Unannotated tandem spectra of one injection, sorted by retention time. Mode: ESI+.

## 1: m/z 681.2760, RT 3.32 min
{"peakList": [[84.8931, 42], [136.0776, 50], [139.9975, 44], [152.0721, 196], [162.0801, 48], [187.0880, 68], [188.0729, 52], [190.0886, 97], [205.0997, 231], [255.1148, 60], [267.0928, 43], [299.1378, 999], [300.1133, 47], [300.1468, 213], [411.1605, 79], [429.1655, 376], [430.1711, 70], [649.2640, 84]]}

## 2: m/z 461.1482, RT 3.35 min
{"peakList": [[112.9916, 33], [131.0030, 83], [149.0135, 36], [207.0342, 21], [225.0460, 24], [285.0826, 32], [341.1056, 345], [342.1136, 55], [415.0911, 36], [415.1426, 999], [416.1475, 245]]}

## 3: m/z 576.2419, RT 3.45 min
{"peakList": [[81.0705, 37], [89.0601, 36], [154.9342, 57], [159.1181, 64], [172.9425, 528], [190.9531, 465], [192.2141, 37], [195.9615, 200], [213.9725, 176], [255.2144, 43], [281.2300, 49], [435.1588, 126], [453.1681, 188], [471.1722, 999], [472.1759, 245], [489.1831, 522], [490.1945, 72], [505.5568, 41]]}

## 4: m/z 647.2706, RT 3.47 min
{"peakList": [[253.1009, 447], [255.1150, 144], [262.2555, 116], [264.2726, 379], [271.1112, 279], [283.1098, 116], [299.1071, 311], [299.1433, 999], [300.1471, 115], [301.1219, 136], [313.1169, 824], [314.1251, 229], [315.1361, 258], [329.1520, 208], [331.1327, 300], [341.1178, 134], [347.1642, 134], [401.3108, 130]]}

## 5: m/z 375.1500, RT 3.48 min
{"peakList": [[135.0817, 73], [148.0403, 82], [166.0521, 73], [190.0516, 134], [202.1098, 94], [208.0629, 283], [212.0938, 111], [222.0759, 583], [225.1068, 66], [240.0861, 999], [241.0959, 66], [255.2130, 111], [307.0444, 62], [325.1232, 256], [357.1491, 120]]}

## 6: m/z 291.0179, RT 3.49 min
{"peakList": [[55.9351, 98], [84.9234, 23], [87.0442, 24], [132.0656, 505], [133.0648, 641], [134.0699, 32], [160.0602, 999], [183.0135, 97], [194.0049, 83], [210.0006, 108], [223.9793, 43], [224.0160, 141], [224.0395, 32], [225.0446, 26], [228.0103, 87], [268.0068, 241], [269.0093, 29], [286.0180, 134]]}

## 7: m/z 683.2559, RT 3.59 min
{"peakList": [[148.0773, 272], [162.0931, 326], [172.0779, 318], [174.0926, 205], [188.0733, 350], [190.0864, 906], [191.0847, 239], [192.1044, 207], [199.0896, 216], [205.1009, 238], [271.1112, 354], [315.1013, 999], [315.1363, 360], [316.1061, 224], [317.1120, 460], [333.1437, 908], [461.1655, 311], [511.1950, 386]]}

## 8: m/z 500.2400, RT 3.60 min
{"peakList": [[126.0219, 601], [128.0191, 137], [141.0202, 158], [151.0753, 999], [163.0774, 271], [191.1065, 337], [208.0669, 121], [209.1362, 156], [210.1379, 123], [227.1461, 178], [228.1494, 144], [289.1790, 713], [307.1942, 126], [320.2499, 178], [337.2571, 166], [338.2556, 336], [463.2704, 368], [464.2725, 383]]}

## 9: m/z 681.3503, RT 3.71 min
{"peakList": [[156.8310, 68], [166.0873, 90], [192.1018, 999], [193.1068, 73], [194.1208, 341], [204.1045, 252], [207.9346, 58], [220.1002, 218], [252.0087, 62], [264.0887, 183], [266.1020, 473], [291.1733, 69], [301.1546, 78], [303.1747, 221], [315.1000, 111], [315.1348, 69], [317.1888, 113], [343.1700, 86]]}

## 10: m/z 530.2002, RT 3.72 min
{"peakList": [[56.9652, 30], [154.9319, 106], [172.9426, 419], [190.9532, 348], [195.9587, 282], [213.9691, 251], [327.1617, 66], [345.1732, 91], [363.1837, 69], [407.1185, 138], [408.1225, 36], [425.1299, 357], [426.1329, 103], [443.1407, 999], [444.1439, 253], [445.1410, 74], [466.1588, 53], [484.1704, 29]]}

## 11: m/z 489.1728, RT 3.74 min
{"peakList": [[61.9137, 22], [153.8902, 30], [154.9335, 50], [172.9429, 260], [190.9535, 224], [195.9611, 105], [213.9721, 61], [327.1668, 53], [345.1798, 115], [363.1873, 41], [407.1280, 175], [408.1304, 28], [425.1312, 352], [426.1408, 43], [443.1404, 999], [444.1431, 191]]}

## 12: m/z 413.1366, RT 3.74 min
{"peakList": [[76.0393, 212], [81.0706, 29], [85.0655, 28], [86.0967, 48], [109.1021, 35], [123.1179, 54], [142.9386, 999], [149.1338, 33], [158.0822, 33], [159.1172, 28], [161.1337, 41], [175.1494, 28], [201.1659, 49], [233.1896, 195], [285.6953, 24], [339.2723, 53], [395.3122, 36]]}

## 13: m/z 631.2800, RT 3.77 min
{"peakList": [[113.0972, 58], [129.0924, 255], [145.1030, 70], [159.1177, 51], [184.0759, 73], [185.1987, 54], [253.1968, 78], [291.6883, 45], [299.1384, 999], [300.1456, 199], [349.2925, 92], [351.1339, 65], [367.3031, 101], [385.3097, 772], [403.3270, 267], [406.1288, 45], [425.1722, 56]]}

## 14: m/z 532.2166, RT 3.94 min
{"peakList": [[56.9651, 65], [136.9236, 71], [154.9319, 273], [172.9427, 957], [190.9533, 883], [195.9588, 972], [213.9691, 838], [218.9744, 62], [347.1882, 130], [365.2002, 92], [409.1436, 74], [415.3030, 67], [427.1460, 430], [428.1493, 125], [445.1565, 999], [446.1602, 219], [468.1738, 59], [486.1834, 184]]}

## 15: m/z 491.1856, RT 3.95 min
{"peakList": [[57.0342, 41], [81.0703, 46], [99.0814, 202], [135.0805, 999], [149.0976, 44], [154.9330, 41], [172.9426, 340], [190.9534, 249], [195.9620, 167], [213.9717, 70], [243.9755, 36], [277.2887, 34], [365.2035, 45], [376.3052, 35], [427.1548, 217], [445.1574, 451], [446.1605, 107], [491.1806, 759]]}

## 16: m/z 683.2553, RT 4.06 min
{"peakList": [[162.0571, 166], [172.0756, 309], [188.0713, 286], [190.0887, 240], [199.0896, 173], [215.0845, 207], [229.1008, 209], [231.1149, 236], [271.1114, 160], [299.1047, 192], [299.1410, 180], [315.1014, 999], [315.1377, 326], [316.1060, 199], [317.1123, 346], [333.1453, 365], [511.1976, 379], [529.2186, 234]]}

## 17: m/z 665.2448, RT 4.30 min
{"peakList": [[101.0232, 153], [162.0547, 169], [172.0754, 227], [187.0867, 150], [188.0706, 649], [205.0972, 220], [215.0849, 143], [229.0968, 150], [232.0841, 131], [233.0916, 440], [269.0910, 166], [315.1012, 999], [315.1380, 757], [316.1047, 188], [316.1416, 148], [333.1071, 225], [511.1980, 234], [529.2065, 230]]}

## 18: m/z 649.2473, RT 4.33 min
{"peakList": [[184.0755, 79], [229.0990, 86], [231.1160, 422], [233.0946, 84], [255.1125, 472], [264.2724, 433], [283.1110, 96], [287.7921, 77], [299.1389, 999], [300.1448, 141], [301.1178, 582], [302.1265, 148], [315.1001, 132], [316.1420, 78], [319.1342, 350], [329.6847, 68], [331.1327, 93], [341.1179, 93]]}

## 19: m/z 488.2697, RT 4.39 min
{"peakList": [[50.9029, 52], [81.0708, 78], [148.0042, 76], [148.8789, 62], [172.1803, 58], [470.2706, 83], [488.2679, 999]]}

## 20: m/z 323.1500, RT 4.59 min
{"peakList": [[55.9950, 67], [57.0707, 65], [60.0409, 56], [69.0705, 83], [81.0704, 122], [83.0862, 158], [88.0454, 66], [95.0859, 91], [109.1022, 112], [121.1019, 106], [123.1183, 88], [130.8637, 84], [303.3769, 80], [323.1509, 999]]}

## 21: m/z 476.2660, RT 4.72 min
{"peakList": [[57.0705, 43], [85.0650, 22], [95.0860, 28], [133.0648, 999], [133.1026, 29], [134.0698, 127], [135.0816, 39], [159.1015, 201], [209.1192, 26], [279.1266, 89], [297.1365, 124], [337.2780, 116]]}

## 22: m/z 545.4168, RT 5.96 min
{"peakList": [[86.0968, 74], [104.1080, 298], [247.1705, 244], [321.2392, 426], [517.2831, 66], [545.4158, 999]]}

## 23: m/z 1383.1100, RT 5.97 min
{"peakList": [[86.0963, 108], [124.9996, 32], [146.9818, 118], [184.0733, 999], [185.0767, 40], [619.4869, 28]]}

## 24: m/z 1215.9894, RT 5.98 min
{"peakList": [[146.9835, 73], [204.2023, 21], [337.2401, 28], [339.2499, 802], [340.2538, 144], [361.2313, 184], [619.4898, 999], [620.4946, 423], [621.5065, 33], [641.4831, 92], [1105.8665, 23]]}

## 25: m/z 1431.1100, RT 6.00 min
{"peakList": [[71.0735, 34], [81.0705, 49], [86.0964, 536], [95.0863, 33], [146.9817, 999], [184.0753, 37], [305.8808, 28], [652.6156, 115], [892.9574, 34], [941.9684, 33], [1243.8385, 35], [1357.3711, 33]]}

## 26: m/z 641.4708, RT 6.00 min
{"peakList": [[57.0699, 23], [89.0597, 54], [97.1006, 23], [133.0855, 22], [325.2107, 30], [359.2174, 30], [361.2320, 999], [362.2355, 181], [641.4714, 294]]}

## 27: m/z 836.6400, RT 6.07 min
{"peakList": [[69.0706, 22], [71.0734, 24], [71.0863, 25], [86.0964, 525], [87.1002, 30], [125.0011, 23], [146.9818, 619], [147.9875, 22], [184.0733, 999], [652.6102, 89], [653.6117, 82], [654.6231, 23], [778.6263, 21]]}

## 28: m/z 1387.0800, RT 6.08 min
{"peakList": [[64.9538, 24], [69.0703, 29], [81.0703, 37], [83.0861, 40], [86.0964, 430], [123.1174, 27], [128.0442, 31], [146.9817, 999], [184.0761, 121], [625.5259, 49], [689.5749, 32], [808.5958, 42], [809.6050, 49], [941.5250, 33], [1227.2533, 49]]}

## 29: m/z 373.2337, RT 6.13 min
{"peakList": [[90.9766, 999], [103.0759, 68], [152.0207, 57], [327.2259, 876], [328.2346, 186], [373.2386, 257]]}

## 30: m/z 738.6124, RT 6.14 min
{"peakList": [[55.0548, 139], [73.0649, 999], [145.1239, 148], [336.3240, 39]]}

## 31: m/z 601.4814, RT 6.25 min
{"peakList": [[63.0821, 75], [88.9713, 63], [95.9958, 62], [139.0762, 70], [218.8975, 68], [227.9585, 68], [321.2440, 93], [324.2069, 78], [584.5894, 93], [601.4798, 999]]}

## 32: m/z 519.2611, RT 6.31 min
{"peakList": [[57.0706, 19], [90.9773, 7], [251.0460, 93], [252.0531, 18], [264.2697, 8], [307.0760, 8], [307.1079, 105], [308.1105, 34], [315.1941, 7], [363.1712, 168], [364.1745, 53], [365.1823, 6], [419.2339, 75], [420.2373, 31], [475.3043, 23], [476.3084, 15], [492.4100, 9], [519.2609, 999]]}

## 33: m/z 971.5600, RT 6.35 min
{"peakList": [[86.0969, 155], [98.9032, 63], [146.9833, 453], [264.2707, 100], [438.1537, 78], [497.2798, 999], [498.2937, 356], [517.1599, 76]]}

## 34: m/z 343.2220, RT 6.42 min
{"peakList": [[50.9914, 49], [73.9020, 52], [87.0448, 117], [89.0601, 86], [90.9769, 118], [107.9678, 122], [132.0461, 72], [175.1628, 63], [299.1958, 90], [309.0557, 64], [309.1849, 76], [343.2215, 999]]}

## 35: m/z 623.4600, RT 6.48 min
{"peakList": [[62.9823, 48], [67.0035, 46], [68.0240, 38], [108.0447, 41], [148.9835, 58], [217.0824, 65], [272.7715, 49], [311.2963, 70], [325.2139, 63], [343.2212, 999], [344.2303, 258], [437.1083, 47]]}

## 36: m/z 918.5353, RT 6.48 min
{"peakList": [[60.0718, 52], [86.0972, 409], [146.9817, 999], [291.1373, 73], [387.8395, 81], [440.1826, 70], [599.5059, 131], [782.5732, 103], [827.4736, 87], [830.0549, 82], [864.1124, 75], [906.2823, 77]]}

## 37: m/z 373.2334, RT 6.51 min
{"peakList": [[86.9164, 31], [90.9765, 999], [100.0375, 37], [267.2802, 37], [303.7501, 43], [327.2263, 889], [328.2360, 222], [373.2387, 237]]}

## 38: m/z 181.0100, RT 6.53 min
{"peakList": [[57.9355, 45], [98.9614, 79], [105.0346, 47], [113.9649, 149], [116.9719, 999], [117.9808, 50], [118.9673, 152], [125.9735, 25], [131.9759, 67], [139.9879, 809], [140.0701, 27], [140.9960, 135], [141.9834, 84], [159.9704, 26]]}

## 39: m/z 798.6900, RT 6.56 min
{"peakList": [[81.0706, 27], [82.0659, 27], [86.0965, 54], [125.0015, 27], [146.9835, 32], [184.0734, 487], [185.0791, 39], [198.0917, 39], [250.2524, 103], [252.2684, 78], [264.2414, 46], [264.2679, 999], [265.2713, 219], [282.2784, 99], [618.6285, 36]]}

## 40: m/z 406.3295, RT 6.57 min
{"peakList": [[82.0483, 47], [103.8690, 50], [135.0042, 237], [184.0757, 301], [203.0690, 62], [317.9756, 55], [321.2427, 71], [360.3233, 875], [361.3323, 123], [396.9130, 60], [406.3297, 999]]}

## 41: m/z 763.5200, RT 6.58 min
{"peakList": [[86.0972, 161], [184.0735, 999], [185.0774, 266], [186.0802, 185], [220.0468, 48], [359.9222, 38]]}

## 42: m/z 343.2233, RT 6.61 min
{"peakList": [[53.8931, 34], [55.9574, 34], [89.0600, 111], [90.9777, 228], [107.9675, 50], [121.8516, 44], [122.9217, 40], [148.9220, 49], [192.1913, 41], [262.0791, 46], [281.2512, 54], [299.1658, 49], [299.1994, 165], [343.2223, 999]]}

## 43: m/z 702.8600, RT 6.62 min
{"peakList": [[90.9766, 670], [158.9638, 625], [184.0762, 275], [226.9512, 999], [362.9329, 60], [535.5131, 46]]}

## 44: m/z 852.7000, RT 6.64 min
{"peakList": [[67.0386, 37], [86.0974, 206], [146.9838, 168], [184.0761, 999], [185.0796, 48], [261.9510, 42], [711.9656, 51], [852.7053, 53]]}

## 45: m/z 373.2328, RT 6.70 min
{"peakList": [[87.1173, 32], [90.9766, 896], [230.1431, 40], [253.7242, 42], [327.2262, 999], [328.2352, 230], [373.2376, 194]]}

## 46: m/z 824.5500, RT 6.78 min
{"peakList": [[57.0706, 23], [86.0965, 377], [95.0860, 22], [125.0009, 42], [146.9821, 222], [162.9555, 145], [184.0734, 999], [185.0792, 69], [198.0909, 21]]}

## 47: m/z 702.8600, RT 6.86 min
{"peakList": [[54.0531, 22], [59.0611, 50], [90.9766, 706], [105.0461, 24], [158.9639, 675], [184.0760, 134], [226.9515, 999], [262.8629, 34], [294.9420, 102], [362.9282, 91]]}

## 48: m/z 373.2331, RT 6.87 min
{"peakList": [[56.0404, 24], [79.0745, 29], [90.9766, 999], [170.9883, 33], [327.2267, 870], [328.2315, 219], [353.2711, 33], [373.2346, 226]]}

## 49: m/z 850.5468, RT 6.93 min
{"peakList": [[57.0706, 39], [60.0815, 29], [81.0707, 38], [86.0965, 376], [87.0849, 31], [95.0859, 45], [109.1026, 36], [146.9818, 999], [184.0733, 656], [226.9538, 39], [230.2540, 38], [375.2614, 37], [723.5184, 38], [782.5777, 54]]}

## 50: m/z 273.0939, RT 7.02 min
{"peakList": [[80.0040, 8], [87.0446, 15], [97.1345, 8], [106.0873, 11], [150.1037, 20], [193.9099, 11], [239.3035, 11], [256.2649, 14], [273.0939, 999]]}

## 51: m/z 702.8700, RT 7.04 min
{"peakList": [[90.9765, 765], [112.9437, 27], [158.9362, 27], [158.9640, 843], [184.0759, 133], [226.9515, 999], [289.8417, 33], [294.9412, 45], [362.9315, 131], [573.3683, 32], [607.0333, 34]]}

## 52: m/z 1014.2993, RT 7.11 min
{"peakList": [[73.0475, 119], [86.0972, 370], [91.0573, 674], [92.0573, 77], [146.9820, 999], [167.0571, 112], [237.0824, 427], [238.0831, 130], [285.0125, 136], [287.0092, 80], [299.0668, 336], [355.0744, 144], [356.0755, 108], [357.0720, 123], [359.0347, 100], [365.7702, 77], [684.2178, 73], [809.6160, 79]]}

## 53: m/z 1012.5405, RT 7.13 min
{"peakList": [[71.0862, 39], [73.0474, 51], [86.0965, 358], [91.0582, 185], [146.9818, 999], [237.0829, 153], [285.0131, 135], [299.0638, 75], [355.0753, 178], [359.0327, 59], [409.0864, 32], [430.1016, 35], [464.7662, 41], [538.8776, 33], [601.1478, 34], [608.0342, 35], [625.5297, 144], [809.5983, 44]]}

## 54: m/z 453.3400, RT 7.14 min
{"peakList": [[80.9486, 72], [90.9773, 286], [138.8430, 60], [158.9657, 74], [181.9507, 72], [187.0367, 999], [191.1092, 70], [245.1035, 64], [252.1464, 64], [290.9821, 66], [388.8808, 62], [413.2711, 93], [453.3379, 133]]}

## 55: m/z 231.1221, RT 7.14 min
{"peakList": [[62.9824, 28], [86.0610, 81], [87.0440, 999], [90.9771, 61], [96.9224, 25], [104.0092, 27], [130.0878, 70], [135.0043, 27], [158.0824, 20], [162.9978, 161], [172.0968, 612], [173.1021, 21], [174.1290, 31], [184.8903, 23], [231.1251, 238]]}

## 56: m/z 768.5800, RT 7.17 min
{"peakList": [[55.9907, 37], [57.0706, 46], [69.0707, 39], [82.0320, 40], [85.1017, 44], [86.0973, 266], [90.9720, 42], [90.9775, 239], [146.9818, 354], [158.9658, 101], [184.0761, 999], [226.9515, 437], [336.0427, 50], [563.5446, 54]]}

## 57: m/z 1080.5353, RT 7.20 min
{"peakList": [[65.0242, 40], [86.0964, 366], [95.0860, 42], [130.9822, 44], [146.9818, 999], [247.1265, 45], [328.2152, 55], [341.8794, 46], [461.9574, 48], [625.5207, 101], [749.5038, 52], [808.5920, 69]]}

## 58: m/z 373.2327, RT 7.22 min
{"peakList": [[90.9766, 999], [93.0917, 26], [103.0760, 36], [104.0202, 27], [111.8677, 29], [158.9655, 58], [327.2263, 845], [328.2356, 131], [367.3633, 35]]}

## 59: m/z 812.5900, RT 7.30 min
{"peakList": [[60.0811, 28], [86.0964, 130], [124.9999, 56], [146.9818, 44], [184.0734, 999], [185.0770, 44], [264.2680, 173], [265.2714, 36]]}

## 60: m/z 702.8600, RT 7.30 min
{"peakList": [[90.9765, 745], [158.9640, 756], [173.9223, 21], [178.9272, 22], [184.0742, 149], [226.9513, 999], [294.9424, 44], [297.1917, 26], [362.9318, 107], [474.8793, 23], [495.2756, 22]]}

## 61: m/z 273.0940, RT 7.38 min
{"peakList": [[87.0443, 14], [90.9771, 14], [104.0856, 7], [111.9316, 8], [118.9723, 16], [150.1045, 43], [233.0794, 20], [273.0939, 999]]}

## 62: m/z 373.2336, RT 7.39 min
{"peakList": [[90.9766, 999], [124.8680, 31], [135.8332, 31], [158.9649, 58], [327.2263, 906], [328.2347, 205], [373.2355, 267]]}

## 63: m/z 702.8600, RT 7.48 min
{"peakList": [[90.9766, 624], [158.9640, 691], [184.0760, 102], [226.9514, 999], [294.9430, 78], [347.1010, 21], [362.9315, 81], [619.3304, 23]]}

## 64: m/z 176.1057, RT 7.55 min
{"peakList": [[68.0502, 39], [82.0526, 320], [87.0447, 42], [88.0223, 140], [90.9771, 95], [93.0456, 41], [94.0534, 134], [95.0605, 186], [107.9670, 281], [108.0689, 33], [119.0500, 59], [134.0714, 515], [135.0793, 999], [136.0495, 105], [136.0858, 106], [153.0914, 44], [161.0833, 33], [176.1057, 634]]}

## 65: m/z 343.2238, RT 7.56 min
{"peakList": [[87.0445, 73], [90.9774, 356], [107.9679, 338], [213.2614, 55], [222.7515, 58], [230.0695, 52], [278.0201, 65], [299.2001, 68], [343.2226, 999]]}

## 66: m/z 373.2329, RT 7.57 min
{"peakList": [[90.9766, 999], [238.9521, 40], [272.2102, 45], [317.7477, 33], [324.8709, 35], [327.2266, 739], [328.2305, 245]]}

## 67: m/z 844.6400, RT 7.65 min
{"peakList": [[57.0703, 23], [60.0811, 22], [86.0964, 186], [124.9999, 43], [146.9818, 164], [184.0734, 999], [185.0769, 58]]}

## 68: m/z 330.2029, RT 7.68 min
{"peakList": [[83.0604, 94], [107.0604, 33], [124.0869, 818], [125.0710, 52], [125.0908, 51], [148.0868, 158], [165.1134, 679], [166.0974, 199], [166.1176, 47], [184.0739, 35], [189.1134, 24], [207.1240, 999], [208.1273, 117], [230.1398, 50], [231.1233, 27], [272.1501, 20], [330.2021, 24]]}

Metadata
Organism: Homo sapiens
Instrument: Q Exactive
Preparation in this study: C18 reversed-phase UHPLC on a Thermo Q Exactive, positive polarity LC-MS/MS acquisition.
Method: C18 RP-UHPLC, positive mode, Q Exactive
Material: blood plasma
Data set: ONR HumanStudy
Repository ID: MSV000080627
